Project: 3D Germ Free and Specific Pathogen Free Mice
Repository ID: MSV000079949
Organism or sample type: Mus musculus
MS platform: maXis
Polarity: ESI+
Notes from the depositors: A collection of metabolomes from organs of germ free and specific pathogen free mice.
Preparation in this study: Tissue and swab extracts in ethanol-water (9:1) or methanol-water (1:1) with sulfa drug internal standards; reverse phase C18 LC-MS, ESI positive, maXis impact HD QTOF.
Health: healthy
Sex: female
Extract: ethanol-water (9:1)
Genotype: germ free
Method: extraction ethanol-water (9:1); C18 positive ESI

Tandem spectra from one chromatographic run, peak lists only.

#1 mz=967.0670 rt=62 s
Ion m/z	Int. [%]
115.0375	10.8
157.0683	5.3
190.0089	9.7
225.1068	5.7
287.0730	10.2
403.3840	8.2
515.5906	8.8
537.9167	10.1
550.8284	10.1
564.1906	6.8
568.1732	5.7
579.1902	13.2
686.7095	8.0
702.6205	13.0
704.5239	5.7
761.6656	8.4
767.8168	6.8
770.6396	8.0
775.6306	8.2
777.6858	9.7
786.7645	6.8
921.7622	10.2
921.9191	6.6
922.0117	100.0
923.0195	16.5
924.0129	17.2
925.0059	7.3
945.9688	8.2

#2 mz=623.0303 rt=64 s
Ion m/z	Int. [%]
204.9761	58.6
291.9396	74.3
300.9681	67.1
304.9365	85.7
333.9588	58.6
353.9488	97.1
377.3024	68.6
385.1659	100.0
390.9767	72.9
401.8722	54.3
408.8639	81.4
418.9660	57.1
426.7199	50.0
436.8311	47.1
441.7599	52.9
447.0608	51.4
449.1436	68.6
454.7852	47.1
474.8016	70.0
476.0456	52.9
477.9881	61.4
483.0975	77.1
540.0059	97.1
544.0657	55.7
547.6743	75.7
557.2382	54.3
573.5682	60.0
623.0333	71.4

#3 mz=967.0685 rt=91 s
Ion m/z	Int. [%]
198.0771	10.8
221.0573	10.4
305.2908	10.0
502.8427	11.2
574.8307	7.2
622.8917	11.7
646.6647	5.7
662.3428	13.5
668.6501	11.2
679.4154	9.0
683.5512	7.6
692.7495	10.0
706.8103	8.2
716.9615	10.8
720.0626	5.3
730.6735	5.9
731.7324	5.1
737.6429	5.1
767.8444	7.0
775.7800	5.7
823.7316	8.8
921.8768	8.4
922.0114	100.0
922.3477	6.7
922.9946	14.1
923.2474	12.7
924.0224	7.4
925.0179	5.3

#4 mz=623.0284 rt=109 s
Ion m/z	Int. [%]
115.0439	70.1
185.0169	87.0
200.9323	71.4
248.9827	46.8
269.9344	59.7
289.0194	41.6
311.9534	72.7
329.9496	83.2
337.0317	42.9
351.9620	52.0
353.9488	52.0
354.7945	41.6
368.9550	63.6
390.8391	45.5
393.4450	42.9
394.9763	70.1
413.9891	63.6
415.9646	75.3
416.8772	65.0
420.0001	68.8
455.9814	55.9
463.7224	100.0
474.9099	49.4
478.0253	57.1
518.9313	61.1
540.0040	94.8
558.0273	92.3
577.7079	70.1

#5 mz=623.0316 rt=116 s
Ion m/z	Int. [%]
107.0542	36.9
125.9954	42.5
127.0574	30.5
293.0038	32.6
306.8452	29.8
310.9958	29.8
332.9389	31.2
350.9411	34.0
378.9917	31.2
393.9792	37.6
395.9765	29.1
413.9669	40.4
414.2556	35.5
414.9639	29.8
415.9687	44.0
416.9504	43.3
418.7626	27.7
432.7403	33.3
455.9858	29.1
457.7958	32.6
475.9502	58.9
475.9987	33.3
522.7966	31.9
529.0373	29.8
540.0106	45.4
558.0052	64.5
602.0146	33.3
623.0276	100.0

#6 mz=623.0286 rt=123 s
Ion m/z	Int. [%]
252.9220	21.8
256.8699	25.6
271.0494	19.0
274.9281	20.4
311.9430	19.0
329.9534	23.2
351.9212	27.5
358.8198	28.0
359.2491	20.8
391.9641	19.0
393.9816	30.3
424.8538	27.0
431.9303	20.8
432.7073	21.3
436.8895	22.7
437.2303	28.0
440.6577	26.1
470.7520	25.1
475.9907	27.5
476.0371	29.8
476.9049	23.2
479.8265	19.9
539.6932	23.2
540.0035	28.9
557.9988	23.2
565.1968	28.4
602.0635	22.3
623.0312	100.0

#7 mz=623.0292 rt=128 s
Ion m/z	Int. [%]
114.1185	55.6
184.9495	50.5
267.9398	40.4
280.1506	45.5
297.2419	39.4
306.8839	39.4
309.9698	42.4
323.0503	59.6
332.9678	40.4
341.2382	45.5
351.7835	40.4
369.8495	51.5
376.8513	43.4
382.9457	46.5
391.9762	54.5
393.9583	38.4
413.9742	60.6
415.9976	44.4
435.0056	61.6
442.8557	46.5
458.9922	48.5
464.9309	47.5
488.4124	71.7
510.7907	49.5
540.0067	100.0
557.9899	55.6
560.9191	55.6
623.0338	80.8

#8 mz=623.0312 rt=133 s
Ion m/z	Int. [%]
115.0375	52.7
142.9542	58.2
152.0568	74.7
248.9890	58.2
290.0106	78.0
302.0313	46.2
307.0891	50.5
308.8402	65.9
311.9395	42.9
328.9359	46.2
329.9209	40.7
351.9585	68.1
362.7729	51.7
374.9664	43.9
392.2514	51.7
414.9721	56.0
416.9627	64.8
420.8725	37.4
424.8374	62.6
430.8940	57.1
455.8331	59.3
513.7687	40.7
540.0024	85.7
541.0122	56.0
549.3179	40.7
568.7040	37.4
617.1057	45.0
623.0309	100.0

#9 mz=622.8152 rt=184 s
Ion m/z	Int. [%]
115.0440	64.2
117.0718	82.1
187.9432	100.0
191.9373	79.1
203.1023	83.6
203.1250	73.1
204.1035	62.7
241.0860	88.0
312.8707	92.6
318.9795	65.7
408.1491	68.7
418.8362	98.5
424.3257	71.6
430.8694	62.7
444.8531	65.7
451.4176	62.7
461.9310	67.1
477.9997	70.2
478.0562	82.1
478.9345	68.7
485.4557	79.1
486.8890	70.2
490.8225	76.1
492.8636	73.1
513.8140	65.7
520.8853	65.7
543.8715	73.1
549.2715	65.7

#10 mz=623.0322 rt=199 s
Ion m/z	Int. [%]
125.9955	86.8
147.1195	67.0
161.0442	70.3
169.1295	53.8
207.0448	60.4
230.1633	73.6
239.1148	73.6
246.9359	63.7
287.1675	51.6
288.9319	72.5
307.1450	60.4
313.1064	62.6
341.2345	58.2
356.8309	57.1
365.9376	54.9
385.0334	50.5
396.0046	51.6
400.9487	51.6
411.9934	83.5
413.1683	51.6
429.2495	61.5
441.8439	49.4
453.3625	60.4
455.9844	61.5
462.8971	67.0
472.7470	50.5
474.8195	49.4
623.0258	100.0

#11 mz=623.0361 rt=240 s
Ion m/z	Int. [%]
84.0889	63.0
86.1014	55.1
119.0891	45.7
138.9448	44.9
144.9934	66.9
169.1319	52.8
184.1608	44.9
201.1183	45.7
222.1254	49.6
226.1206	59.1
227.0614	47.2
259.1495	47.2
311.1640	48.0
341.2047	58.3
345.9615	54.3
356.2224	47.2
368.1918	77.2
376.1642	48.8
385.2515	54.3
399.0638	54.3
402.8969	44.1
458.6851	44.9
458.7958	47.2
476.0369	44.9
478.0253	46.5
542.3006	52.0
588.2765	47.2
623.0355	100.0

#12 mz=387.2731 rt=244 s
Ion m/z	Int. [%]
48.9799	11.7
67.9319	8.3
107.9342	6.5
170.9412	8.8
178.1220	29.8
179.1257	5.8
184.8791	4.8
197.9596	8.6
201.1156	4.8
205.1326	100.0
206.1371	11.1
207.0990	7.7
207.1383	5.6
211.0596	5.6
213.0482	5.7
213.1178	8.4
215.0605	7.1
228.0661	5.3
229.0638	6.8
229.9612	8.7
234.8917	7.6
251.0824	6.5
258.1115	5.0
260.2452	6.0
300.2755	7.8
302.9440	5.1
334.0825	7.7
382.7976	5.5

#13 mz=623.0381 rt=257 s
Ion m/z	Int. [%]
84.0525	78.3
116.0781	69.5
129.1075	68.5
154.1005	64.1
156.0734	70.6
177.1110	65.2
191.1504	68.5
195.0756	61.9
201.1184	63.0
209.0947	67.4
215.1423	90.2
237.1362	64.1
247.1325	64.1
249.1459	75.0
251.1485	66.3
259.1080	78.3
308.1419	69.5
313.2223	69.5
328.9792	76.1
330.9796	70.6
386.1534	69.5
406.9972	64.1
461.1535	64.1
503.2038	81.5
530.3275	79.4
539.9977	77.1
586.8071	70.6
623.0399	100.0

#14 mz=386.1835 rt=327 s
Ion m/z	Int. [%]
91.0572	7.8
121.1085	11.2
127.1225	7.5
131.0918	8.4
159.1153	6.8
163.1117	16.7
179.0661	7.1
193.0543	6.4
195.0979	7.5
196.1377	7.5
203.0174	5.9
205.0845	6.9
207.1334	6.5
211.1059	9.6
217.1604	15.2
217.1940	6.5
218.1648	6.6
230.1422	10.2
232.0520	7.8
233.1464	9.7
233.1913	100.0
234.1903	16.5
242.7370	6.4
249.0676	7.4
297.1768	6.8
305.2007	6.1
374.1895	8.3
383.3152	10.2

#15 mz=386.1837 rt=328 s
Ion m/z	Int. [%]
112.9937	10.7
133.0666	15.9
136.9327	14.1
158.9248	13.2
164.9268	10.7
176.8890	12.0
177.1296	10.5
189.1524	12.0
189.8912	9.0
191.8795	11.5
201.1355	13.4
209.1006	12.6
217.1563	9.9
219.1022	9.9
224.0406	9.6
232.2943	11.7
233.1009	12.4
233.1910	100.0
234.1960	18.9
262.8267	10.7
262.8815	8.6
272.0945	11.3
285.1097	11.5
297.0980	11.5
308.8719	10.3
331.1994	9.0
348.2728	11.3
354.2110	9.9

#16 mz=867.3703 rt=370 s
Ion m/z	Int. [%]
133.0896	4.7
135.0020	4.9
164.9294	4.6
172.0581	5.3
249.0709	5.6
270.2387	6.2
293.1710	5.6
319.0081	4.5
417.0687	5.9
435.9557	6.7
437.1918	23.9
438.7159	5.0
453.1678	100.0
453.2380	6.4
454.1665	31.6
454.2720	6.5
455.1773	15.6
456.1706	11.5
457.1758	5.7
583.1444	4.8
583.2884	5.5
635.8932	6.9
644.6653	5.2
679.1520	4.6
680.8937	4.8
726.9233	5.5
749.2806	5.7
809.4241	4.6

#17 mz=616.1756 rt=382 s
Ion m/z	Int. [%]
158.9724	6.0
190.1214	5.3
197.1133	5.9
211.0916	4.2
269.2429	4.9
287.1237	4.9
295.2303	4.2
312.7970	4.7
335.1700	4.4
337.1234	5.3
339.6648	4.1
340.9152	4.6
349.1712	4.7
350.1115	4.6
350.9564	4.2
375.2439	5.1
404.8749	4.6
442.1115	4.2
484.9437	4.7
557.1653	37.1
557.2599	5.1
558.1694	7.9
559.1749	4.6
578.0432	5.3
595.3229	4.9
598.1733	6.4
614.1765	12.8
616.1766	100.0

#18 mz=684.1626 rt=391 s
Ion m/z	Int. [%]
165.0211	13.8
205.0502	10.8
265.1066	14.6
293.1775	12.2
361.2790	12.4
366.3634	12.8
400.4550	13.2
484.2607	11.0
498.1577	11.0
521.1382	50.3
522.1483	48.3
531.2297	12.6
532.9951	16.0
579.1362	14.2
593.1619	12.6
594.1702	100.0
595.1696	27.0
610.1802	13.0
612.1714	39.9
616.1788	11.2
635.1309	14.0
638.1632	19.2
639.1603	15.8
654.1718	13.2
656.1657	72.3
656.2556	14.6
657.1699	61.7
658.1654	23.4

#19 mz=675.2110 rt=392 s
Ion m/z	Int. [%]
134.0934	3.4
146.0941	4.7
167.0934	3.8
270.1077	3.2
335.1916	4.4
341.1939	3.3
395.1701	3.4
521.1422	6.9
521.2072	4.5
557.1620	8.1
594.1596	6.7
594.1953	3.4
595.1777	5.6
614.1789	8.9
615.1845	4.6
615.2800	3.2
616.1738	100.0
616.7769	3.8
617.1784	55.1
617.2749	4.5
618.1822	11.4
634.1901	5.3
635.1835	5.1
638.1630	5.2
656.1620	9.9
656.2423	3.2
657.1757	8.2
658.1638	4.3

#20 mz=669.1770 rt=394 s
Ion m/z	Int. [%]
109.0689	5.7
216.8134	6.2
235.0930	5.4
237.0996	5.5
278.6952	7.3
287.1574	5.5
294.2099	6.4
307.2375	6.5
311.2135	5.5
345.1305	5.6
383.1324	5.6
388.2542	9.5
393.1341	5.8
411.2433	5.8
413.1280	6.2
439.2030	6.8
477.0616	5.9
547.8890	6.6
557.2216	5.4
611.1260	5.5
614.1766	9.4
614.2307	6.0
615.1756	6.0
616.1715	100.0
617.1811	27.1
618.1871	16.9
619.0731	6.1
648.3243	5.9

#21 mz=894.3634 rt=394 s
Ion m/z	Int. [%]
203.0627	3.5
614.1811	3.7
615.1597	4.4
616.0104	3.1
616.1766	100.0
616.2959	3.2
617.1783	43.9
618.1862	10.2
618.3030	3.8
656.1728	6.4

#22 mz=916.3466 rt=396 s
Ion m/z	Int. [%]
209.0806	4.1
330.2246	4.2
408.7078	3.9
521.1286	4.1
525.2591	4.4
562.2100	4.4
577.1847	4.5
580.0284	4.4
594.1719	5.7
616.1782	17.5
617.1784	6.4
617.2200	6.2
617.2645	4.1
618.1698	4.5
638.1556	12.3
639.1497	4.4
640.1735	3.9
646.2763	4.1
654.1607	6.7
654.2015	4.9
655.1740	4.7
656.1683	100.0
657.1709	50.6
657.2636	5.4
658.1740	5.4
678.1601	3.9
855.3748	3.9
916.3477	5.7

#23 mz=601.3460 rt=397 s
Ion m/z	Int. [%]
109.0814	7.6
124.0907	13.1
136.8304	8.1
185.1524	8.5
199.0914	7.7
211.1061	8.4
222.9145	9.0
273.9735	7.5
275.2186	7.1
283.0795	8.2
298.2231	9.2
301.1342	7.0
321.1237	7.0
321.1664	9.7
323.1587	100.0
323.2148	7.6
324.1625	20.7
325.1648	11.9
325.1712	9.9
334.1083	9.4
335.1622	7.2
343.1752	7.7
424.2523	7.7
430.2057	7.0
444.0238	8.5
483.2528	14.6
542.3181	8.5
598.3583	7.5

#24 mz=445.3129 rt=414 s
Ion m/z	Int. [%]
113.0634	10.4
131.0359	12.9
145.0584	9.6
161.0570	9.1
177.1346	10.5
193.1039	9.3
193.8919	8.2
208.0699	7.8
221.1046	12.2
239.0900	7.6
246.2365	12.5
250.1887	7.8
251.9335	10.5
258.0660	11.6
269.0699	10.5
274.8754	7.3
285.2068	11.6
317.2669	13.8
321.2341	7.1
329.2028	8.2
329.2533	8.4
333.1421	7.1
336.2004	10.9
337.1450	7.5
345.0047	11.3
345.2410	7.1
429.2451	8.5
445.3113	100.0

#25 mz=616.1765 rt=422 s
Ion m/z	Int. [%]
93.0712	2.6
184.0748	4.7
232.1369	2.6
233.0676	2.3
261.1442	2.6
325.2622	2.5
326.1160	2.6
333.2006	2.9
335.2934	2.9
341.2131	2.5
347.2462	2.5
347.8502	2.7
348.9448	2.4
349.2387	2.4
377.2575	2.5
498.1476	3.3
498.2804	2.4
499.1582	2.7
527.1423	2.6
556.1896	2.6
557.0937	2.5
557.1630	30.8
557.6193	2.7
558.1657	12.6
562.7333	2.4
573.2836	2.6
614.1841	6.4
616.1746	100.0

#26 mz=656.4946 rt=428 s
Ion m/z	Int. [%]
83.0569	10.0
102.0729	9.5
131.0269	10.6
164.9191	16.4
178.0541	8.3
195.0979	8.8
244.8910	8.5
305.1555	11.0
307.2147	8.8
309.0989	8.8
329.2282	8.9
335.1226	8.9
340.9040	8.3
360.8901	8.8
382.8561	8.5
384.0277	10.6
385.1816	9.2
464.3266	9.2
557.1704	10.8
558.1652	8.8
565.2490	9.1
594.3046	11.4
614.1855	13.6
616.1788	100.0
616.2668	8.8
617.1748	63.7
618.1804	17.4
619.1913	8.3

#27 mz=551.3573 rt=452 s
Ion m/z	Int. [%]
86.1022	10.4
107.0913	9.9
125.0044	12.7
158.9648	11.4
159.0500	10.2
164.9318	27.0
173.1312	14.3
184.0719	20.7
238.8658	10.6
260.0561	10.6
265.1714	10.1
275.1985	11.4
277.2633	11.2
288.1484	11.9
301.1350	24.2
321.9328	10.4
325.2224	12.3
345.2374	10.4
410.2762	11.9
419.2552	10.6
432.2444	9.9
470.3037	10.8
472.7468	9.7
485.9113	11.7
492.3033	9.3
533.3716	10.6
549.3243	11.5
551.3572	100.0

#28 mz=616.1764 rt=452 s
Ion m/z	Int. [%]
89.0646	15.5
124.0883	10.3
135.0821	9.0
142.9518	8.3
144.0805	8.7
177.1691	9.2
237.2706	10.7
286.8473	8.8
297.1731	8.6
297.9549	8.2
301.1422	12.0
315.8839	8.2
317.2010	8.4
322.2645	11.4
333.2419	8.8
335.2508	9.8
337.1025	17.3
342.2079	9.8
349.2339	9.4
440.0695	8.7
443.0895	9.2
554.3656	8.4
555.1522	8.3
557.1630	20.9
558.1678	17.9
605.4775	9.4
614.1795	17.0
616.1726	100.0

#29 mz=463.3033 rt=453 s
Ion m/z	Int. [%]
98.9918	12.0
111.0435	12.0
125.0022	9.7
149.1394	10.0
156.9512	9.0
164.9292	11.1
192.9464	9.7
193.0900	10.8
207.1047	8.8
216.0850	9.1
217.0708	8.1
255.2064	11.5
269.1872	8.8
293.1740	9.7
302.1902	11.3
315.1928	10.6
330.2422	8.2
337.1595	15.8
347.1790	13.1
350.2451	8.4
374.8586	9.9
375.2666	10.8
377.2485	9.0
388.8455	10.0
399.2744	10.4
417.2184	9.1
460.2574	10.2
463.2987	100.0

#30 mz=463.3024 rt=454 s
Ion m/z	Int. [%]
104.1093	8.6
123.1161	7.0
142.0598	8.1
143.0899	9.2
156.0812	13.2
164.9371	8.2
173.1418	7.8
184.1071	7.9
188.0878	11.3
211.0656	7.0
215.0813	9.7
217.1209	7.3
218.0974	10.4
249.1964	10.6
263.1782	9.2
266.8737	8.2
285.9764	11.0
294.1759	7.2
294.3362	8.2
312.3227	7.3
329.2113	11.1
347.1017	10.3
353.0113	10.7
377.1965	8.2
378.2053	8.6
402.2156	8.1
407.2303	8.4
463.3013	100.0
